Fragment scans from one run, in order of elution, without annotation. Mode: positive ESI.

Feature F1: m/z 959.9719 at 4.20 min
**>15%** 959.9690
**<15%** 490.7677 557.0973 749.3010 772.2047 778.6697 885.5873 896.6981 950.4973 958.0021

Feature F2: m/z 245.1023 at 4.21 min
**>15%** 186.9002 232.9877 245.1001
**<15%** 165.0173 173.0156 188.1168 226.1854 227.2353 234.9349 236.8369

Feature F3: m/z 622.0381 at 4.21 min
**>15%** 622.0306
**<15%** 124.9868 162.9194 249.9777 459.8455 488.7922 523.5309 540.0049 555.7784 583.0972

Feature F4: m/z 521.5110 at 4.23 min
**>15%** 321.9251 346.8786 433.9413 447.8617 453.9432 498.4953 507.5042 508.0051 509.0342 519.0247

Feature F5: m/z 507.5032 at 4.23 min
**>15%** 403.8115 431.9634 498.4973 507.4974
**<15%** 261.1608 330.8872 336.8915 343.8538 390.8884 447.8652

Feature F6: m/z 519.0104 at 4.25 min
**>15%** 247.9472 336.7217 342.8363 453.8301 464.8174 481.9141 498.5035 504.0309 507.5138 516.5361

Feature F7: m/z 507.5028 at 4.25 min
**>15%** 327.2016 340.9239 395.4820 442.9813 451.4986 490.0695 498.4996 498.6565 499.4903 507.4964

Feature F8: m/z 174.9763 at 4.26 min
**>15%** 115.9545 138.9508 155.9650 156.9758

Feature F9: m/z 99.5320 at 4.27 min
**>15%** 79.0179 88.0219 89.0257 97.0288

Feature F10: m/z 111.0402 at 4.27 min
**>15%** 88.0254 91.0307 96.0123

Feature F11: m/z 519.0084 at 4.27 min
**>15%** 149.9461 385.8415 395.4823 397.3108 422.3736 498.4943 499.5180 504.1227 507.4985 511.9952

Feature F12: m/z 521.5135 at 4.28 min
**>15%** 185.9378 414.4876 434.7594 474.8062 498.4951 498.5650 507.5034 508.0036 518.9985 519.5078

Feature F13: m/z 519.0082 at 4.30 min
**>15%** 218.9647 451.8890 480.4792 498.5025 498.9956 500.9461 507.4971 511.1273 516.3189 516.5051

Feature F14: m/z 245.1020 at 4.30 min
**>15%** 245.0984
**<15%** 194.4908

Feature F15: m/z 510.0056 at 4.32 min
**>15%** 442.4921 498.4963 507.5030 507.9998
**<15%** 311.3679 391.9462 395.9861 433.8398 489.9949 506.8445

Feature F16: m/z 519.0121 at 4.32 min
**>15%** 191.1735 451.5284 455.3004 472.9762 479.9235 496.8209 498.5001 502.2946 507.5009 508.0018

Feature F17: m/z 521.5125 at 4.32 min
**>15%** 388.4751 395.4743 445.3134 453.9543 498.4897 507.4986 508.0066 508.4332 511.0188
**<15%** 342.9290

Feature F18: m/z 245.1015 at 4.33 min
**>15%** 229.1879 245.1048
**<15%** 231.9297

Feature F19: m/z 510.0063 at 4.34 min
**>15%** 498.4923 507.4980
**<15%** 380.8454 389.8185 395.1622 451.5021 498.9846 508.0016 508.5042 509.9991

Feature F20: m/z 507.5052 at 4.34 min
**>15%** 247.9332 306.8631 330.9708 389.9939 442.4904 498.4968 498.6793 498.9843 499.4874 507.5057

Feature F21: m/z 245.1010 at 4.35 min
**>15%** 209.9380 245.0977
**<15%** 183.9822

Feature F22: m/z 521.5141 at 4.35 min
**>15%** 232.0980 320.9226 361.4425 462.3162 498.4867 498.9968 507.5014 508.4767 516.5099 519.0023

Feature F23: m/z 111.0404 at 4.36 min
**>15%** 88.0230 91.0269 97.0290 100.0319

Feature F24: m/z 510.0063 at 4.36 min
**>15%** 498.4909 507.4932 507.9980
**<15%** 176.0214 313.9111 370.8366 389.8600 460.4995 463.0882 499.9875

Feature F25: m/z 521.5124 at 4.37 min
**>15%** 507.4887
**<15%** 185.9586 246.8694 349.9876 390.8629 415.8394 454.9346 508.0012 508.4969 510.0074

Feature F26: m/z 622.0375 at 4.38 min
**>15%** 284.8628 431.7640 447.8342 505.7664 517.4019 540.0005 622.0327
**<15%** 277.0185 329.8777 484.5063

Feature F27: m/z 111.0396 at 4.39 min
**>15%** 81.5189 88.0231 90.5241 98.5130 99.5321
**<15%** 89.5074 91.1805 108.5344

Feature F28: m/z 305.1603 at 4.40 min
**>15%** 131.1045 176.9425 283.6957 305.1578
**<15%** 243.9140 251.0806 278.2327 281.1448 281.9377 303.1534

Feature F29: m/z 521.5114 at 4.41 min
**>15%** 208.9276 490.1082 498.4882 507.4955 508.0167 511.0194
**<15%** 397.8998 499.0052 499.1253 516.5111

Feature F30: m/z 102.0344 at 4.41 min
**>15%** 79.0192 84.9599 92.0163

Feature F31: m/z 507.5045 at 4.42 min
**>15%** 177.9886 332.8875 368.9774 400.3353 498.3987 498.4944 499.4879 502.2977 507.4997
**<15%** 351.8642

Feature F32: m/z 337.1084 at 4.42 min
**>15%** 185.1327 195.9251 221.9192 280.9097 306.1377 311.8777 320.9022 337.1047
**<15%** 293.1704 302.8759

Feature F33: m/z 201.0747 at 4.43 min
**>15%** 201.0720
**<15%** 134.9911 159.9685 176.9729 177.9778 181.9879 194.9966

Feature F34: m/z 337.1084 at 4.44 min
**>15%** 85.0987 225.0911 252.8741 298.9002 300.8931 313.2369 320.0371 325.9070 335.1721 337.1040

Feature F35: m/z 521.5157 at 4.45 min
**>15%** 348.8607 386.9943 392.8688 454.9206 492.2490 498.4944 499.1252 507.4988 508.0007 509.9968

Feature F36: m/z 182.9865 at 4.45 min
**>15%** 97.9917 113.9612 142.9545 146.9661 159.8565 159.9709 177.9815
**<15%** 113.9768 146.9903 153.0321

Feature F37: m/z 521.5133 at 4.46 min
**>15%** 243.8992 320.8560 422.2475 424.8073 451.4936 493.8044 498.4943 507.5016 507.9987 520.0120

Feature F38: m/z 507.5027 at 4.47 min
**>15%** 248.9249 441.8436 465.8985 498.4942 507.5041
**<15%** 329.8896 424.8226 438.9761 451.4846 487.3187

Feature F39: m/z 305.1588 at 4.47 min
**>15%** 115.0767 305.1577
**<15%** 210.9430 242.9178 248.1010 293.1253

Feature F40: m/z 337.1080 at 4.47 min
**>15%** 337.1039
**<15%** 140.9998 167.0234 175.0624 291.8961 298.9209 303.1896 313.1451 317.9793 327.8620

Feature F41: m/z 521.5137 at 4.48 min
**>15%** 331.8862 341.8972 417.7928 443.8307 450.2275 451.4874 454.3648 498.5012 507.4955 516.4998

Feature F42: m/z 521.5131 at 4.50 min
**>15%** 232.9360 451.4932 498.4856 507.4986 510.0092 519.0084
**<15%** 174.0519 396.8654 428.8102 497.3080

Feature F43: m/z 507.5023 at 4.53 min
**>15%** 286.3246 395.4765 427.8972 449.8681 451.4888 498.4938 507.5027
**<15%** 354.3279 435.8420 448.8438

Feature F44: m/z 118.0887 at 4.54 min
**>15%** 88.4877 118.0870
**<15%** 100.0260

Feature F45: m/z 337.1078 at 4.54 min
**>15%** 289.9355 314.9269 337.1069
**<15%** 208.1666 276.1326 281.2042 308.8936 321.3822 334.4052 335.2243

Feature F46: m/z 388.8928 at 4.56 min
**>15%** 238.8694 266.8865 292.9117 326.8419 350.8657 352.8676 368.8946 370.2205 370.8774 387.2345

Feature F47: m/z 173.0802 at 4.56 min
**>15%** 87.0477 133.9794 169.9514 173.0780

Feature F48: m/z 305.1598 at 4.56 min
**>15%** 305.1590
**<15%** 100.1127 184.1271 252.9151 268.9297 269.7450 269.9178 298.0148

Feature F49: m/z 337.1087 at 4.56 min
**>15%** 83.0850 235.8727 266.9536 267.1206 284.8637 285.3513 292.8959 308.9094 315.9905 320.9002

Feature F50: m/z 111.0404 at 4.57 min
**>15%** 79.0202 88.0221 90.5255 97.0291 97.5268 98.5120 99.5321 108.5391
**<15%** 98.8198 107.5100

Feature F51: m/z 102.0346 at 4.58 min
**>15%** 79.0178 84.9611 88.0211 97.0293

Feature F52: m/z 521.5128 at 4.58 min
**>15%** 247.9340 314.9315 411.9460 428.8564 455.0332 498.4885 498.9955 507.4953 508.0134 509.9828

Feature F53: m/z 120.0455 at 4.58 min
**>15%** 84.9597
**<15%** 88.0215 102.9718 102.9926 109.0950

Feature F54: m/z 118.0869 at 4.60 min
**>15%** 100.0249 118.0880
**<15%** 98.5124 105.5205 115.5444

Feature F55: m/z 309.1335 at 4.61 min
**>15%** 144.1317 224.9671 232.9370 253.9595 290.9050 299.9056 309.1310
**<15%** 231.8743 289.9095

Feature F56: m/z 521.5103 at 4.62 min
**>15%** 498.4927 507.4952
**<15%** 341.8659 434.7705 489.2579 500.4966 507.9863 519.0108 519.4985 519.9963

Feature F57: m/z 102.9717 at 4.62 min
**>15%** 79.0176 88.0229 90.5214 99.5268
**<15%** 82.5361 84.9626

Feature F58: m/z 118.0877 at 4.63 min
**>15%** 118.0870
**<15%** 100.0269

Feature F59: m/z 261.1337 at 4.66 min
**>15%** 261.1342
**<15%** 195.0076 231.9421 235.0596 243.0323 244.0782 245.0793

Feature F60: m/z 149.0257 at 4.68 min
**>15%** 97.0779 105.0342 149.0252
**<15%** 121.0285 132.0014

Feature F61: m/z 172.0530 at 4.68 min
**>15%** 96.9977 129.9921 134.9684 138.0210 142.9864 152.0478 162.0899

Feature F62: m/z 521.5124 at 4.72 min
**>15%** 200.9615 321.8429 340.9324 362.9304 395.4861 451.4868 498.4900 505.7848 507.5045 507.9902

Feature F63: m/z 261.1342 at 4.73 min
**>15%** 261.1319
**<15%** 181.0419 239.9320 242.9475 245.0827 252.1199

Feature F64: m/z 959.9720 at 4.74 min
**>15%** 959.9603
**<15%** 454.4385 538.0306 661.7177 701.2368 730.6754 787.2039 879.2685 922.0042 957.9802

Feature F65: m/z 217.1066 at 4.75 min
**>15%** 217.1064
**<15%** 95.0862 157.0441 162.0069 174.9699 192.9855 202.9318

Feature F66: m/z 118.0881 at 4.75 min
**>15%** 97.5329 118.0895

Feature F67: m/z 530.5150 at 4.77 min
**>15%** 95.0092 254.8872 403.8051 404.4910 417.3560 423.0080 437.3519 498.4940 507.5055 510.0008

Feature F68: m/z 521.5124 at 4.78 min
**>15%** 497.1709 498.4868 507.4961 507.9966 516.5015
**<15%** 431.9495 465.4007 474.5547 492.4830 512.7546

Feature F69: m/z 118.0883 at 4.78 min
**>15%** 118.0363 118.0875

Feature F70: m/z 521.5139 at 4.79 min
**>15%** 203.1776 225.9343 227.9278 440.7504 487.5537 498.4967 507.4992 507.9963 508.5134 519.0010

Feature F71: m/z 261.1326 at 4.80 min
**>15%** 261.1309
**<15%** 106.0431 190.1014 195.1796

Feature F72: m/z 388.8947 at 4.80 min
**>15%** 254.2449 256.8835 274.8985 334.8595 352.8672 370.8861 387.1306 388.8954
**<15%** 230.1174 348.0258

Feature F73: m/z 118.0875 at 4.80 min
**>15%** 112.9790 118.0874

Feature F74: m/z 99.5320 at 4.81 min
**>15%** 79.0151 81.0260 87.0034 88.0226

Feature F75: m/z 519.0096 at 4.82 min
**>15%** 226.9115 295.2992 332.8864 341.9269 431.8428 498.4977 507.4971 507.5457 516.5065 517.0090

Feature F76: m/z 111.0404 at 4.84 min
**>15%** 78.9386 87.0030 88.0214 90.0376 99.0121 99.9463

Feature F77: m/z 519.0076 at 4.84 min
**>15%** 385.8905 395.9834 401.8710 424.4720 460.5055 498.4836 498.5145 507.4934 508.0009 508.4955

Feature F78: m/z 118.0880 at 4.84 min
**>15%** 118.0377 118.0858
**<15%** 118.1258

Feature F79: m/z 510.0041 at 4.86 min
**>15%** 453.9474 507.4985 508.0063
**<15%** 176.9922 227.9081 321.9255 328.8885 359.2168 498.4969 499.0030

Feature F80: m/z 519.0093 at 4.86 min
**>15%** 283.8929 401.2587 412.9274 462.1774 480.4853 498.4982 498.7794 507.5007 507.5391 516.5050

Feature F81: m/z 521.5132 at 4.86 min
**>15%** 229.9510 294.8354 312.9789 431.8071 442.8273 498.4855 498.9893 507.4967 508.0016 519.0055

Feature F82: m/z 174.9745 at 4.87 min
**>15%** 132.1021 134.9844 156.9657 157.9634 158.9720

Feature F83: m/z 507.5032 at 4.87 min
**>15%** 277.8730 317.9617 325.8144 370.3743 382.8571 399.8580 446.5028 474.9817 498.4942 507.4962

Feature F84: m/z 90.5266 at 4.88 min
**>15%** 79.0232 85.5203 88.0235 90.5237
**<15%** 79.1498

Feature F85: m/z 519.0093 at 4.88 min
**>15%** 207.0541 247.9274 421.7932 451.4800 453.9391 469.1279 479.4059 498.4962 502.0001 507.5020

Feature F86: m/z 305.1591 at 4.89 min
**>15%** 183.0356 184.2114 260.9233 302.9873 303.1699 305.1625
**<15%** 245.0748 257.9749 264.2117

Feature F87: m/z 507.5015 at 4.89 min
**>15%** 228.9139 245.9335 293.8637 317.2885 345.8339 426.8578 451.4792 498.4920 498.9913 507.4950

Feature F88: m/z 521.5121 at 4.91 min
**>15%** 134.9883 219.0628 256.9741 395.4841 451.5122 460.7126 489.5191 498.4879 507.4982 513.3165

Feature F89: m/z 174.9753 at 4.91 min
**>15%** 114.0882 149.0827 156.9725

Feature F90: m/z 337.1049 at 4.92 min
**>15%** 161.0956 241.0316 245.8651 257.8438 294.9425 296.0601 297.9081 301.2166 317.0149 317.9987

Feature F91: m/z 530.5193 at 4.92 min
**>15%** 331.3505 398.7778 442.8313 464.9724 482.9897 491.8221 507.5066 511.0432 516.5029 519.0125

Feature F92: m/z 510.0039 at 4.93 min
**>15%** 489.4919 498.4949 507.4969
**<15%** 229.9226 370.8832 395.8592 405.7971 433.9131 451.4864 498.9854

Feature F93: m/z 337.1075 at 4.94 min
**>15%** 179.1096 224.9091 337.1031
**<15%** 264.8636 272.9443 290.8737 297.9021 299.9007 329.8810 335.2086

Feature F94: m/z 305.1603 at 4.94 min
**>15%** 305.1587
**<15%** 116.9751 193.0519 212.9237 215.8907 258.8990 275.9023 293.3163

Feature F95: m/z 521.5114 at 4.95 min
**>15%** 240.8970 395.4828 413.2710 451.8079 498.4973 498.9832 502.8651 507.5016 508.0074 508.5084

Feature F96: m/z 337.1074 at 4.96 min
**>15%** 253.8292 259.9174 282.8742 290.9106 296.8974 308.9081 326.9932 329.7036 334.8880
**<15%** 320.1689

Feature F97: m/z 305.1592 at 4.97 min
**>15%** 229.0255 250.9107 305.1586
**<15%** 249.1248 285.6857 286.9335

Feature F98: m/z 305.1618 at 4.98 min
**>15%** 305.1584
**<15%** 134.0248 269.0465 280.9312 286.2807 303.2285

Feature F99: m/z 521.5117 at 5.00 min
**>15%** 498.5025 499.0185 507.4988 509.9990 511.0133 519.0008
**<15%** 460.4965 470.8284 480.5163 508.0057

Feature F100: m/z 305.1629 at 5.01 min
**>15%** 176.9236 176.9727 229.0773 269.9265 295.9678

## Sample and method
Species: Homo sapiens
MS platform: maXis
Sample: method: C18 reverse phase, ESI positive, maXis; clinical group: healthy; extract: ethanol-water 1:1; material: facial skin swab
Study: Shiseido skin samples
